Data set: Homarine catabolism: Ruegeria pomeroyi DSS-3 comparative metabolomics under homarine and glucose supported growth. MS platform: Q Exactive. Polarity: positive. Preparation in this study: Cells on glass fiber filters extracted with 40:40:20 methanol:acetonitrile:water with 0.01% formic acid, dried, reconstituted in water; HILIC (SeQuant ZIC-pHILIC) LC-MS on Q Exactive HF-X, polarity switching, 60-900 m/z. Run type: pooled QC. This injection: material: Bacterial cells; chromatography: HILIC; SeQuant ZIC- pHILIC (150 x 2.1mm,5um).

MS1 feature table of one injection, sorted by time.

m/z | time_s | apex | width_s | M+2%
83.0862 | 3 | 1.3e5 | 5 | -
71.0499 | 3 | 1.3e5 | 5 | -
69.0706 | 3 | 1.2e5 | 5 | -
109.0288 | 3 | 1.1e5 | 4 | -
89.0603 | 3 | 6.7e4 | 5 | -
92.0582 | 3 | 4.3e4 | 5 | -
97.1017 | 3 | 3.0e4 | 5 | -
117.0913 | 3 | 2.8e4 | 5 | -
98.0606 | 5 | 1.3e5 | 6 | -
210.0585 | 5 | 1.2e5 | 5 | -
90.0556 | 5 | 1.1e5 | 6 | -
113.0601 | 5 | 1.1e5 | 6 | -
127.0504 | 5 | 8.6e4 | 7 | -
170.0271 | 5 | 8.4e4 | 7 | -
143.1068 | 5 | 4.2e4 | 8 | -
103.0394 | 5 | 3.3e4 | 5 | -
165.0911 | 5 | 2.8e4 | 7 | -
109.0652 | 5 | 2.8e4 | 11 | -
159.0267 | 5 | 2.4e4 | 4 | -
200.0374 | 5 | 2.4e4 | 3 | -
97.0654 | 7 | 1.3e5 | 4 | -
228.0689 | 7 | 1.2e5 | 9 | -
69.0455 | 7 | 1.1e5 | 6 | -
101.0351 | 7 | 8.6e4 | 15 | -
95.0190 | 7 | 7.3e4 | 10 | -
114.0553 | 7 | 6.5e4 | 5 | -
109.1016 | 7 | 6.3e4 | 8 | -
95.0861 | 7 | 6.2e4 | 9 | -
111.0445 | 7 | 5.9e4 | 7 | -
111.0811 | 7 | 5.3e4 | 5 | -
128.0457 | 7 | 4.1e4 | 10 | -
153.0911 | 7 | 3.9e4 | 8 | -
108.0448 | 7 | 3.9e4 | 7 | -
136.9710 | 7 | 3.8e4 | 7 | -
157.1224 | 7 | 3.0e4 | 6 | -
130.0501 | 7 | 2.7e4 | 10 | -
155.1068 | 7 | 2.4e4 | 8 | -
98.0970 | 8 | 1.2e5 | 6 | -
103.0507 | 8 | 1.1e5 | 5 | -
332.2796 | 8 | 1.1e5 | 4 | -
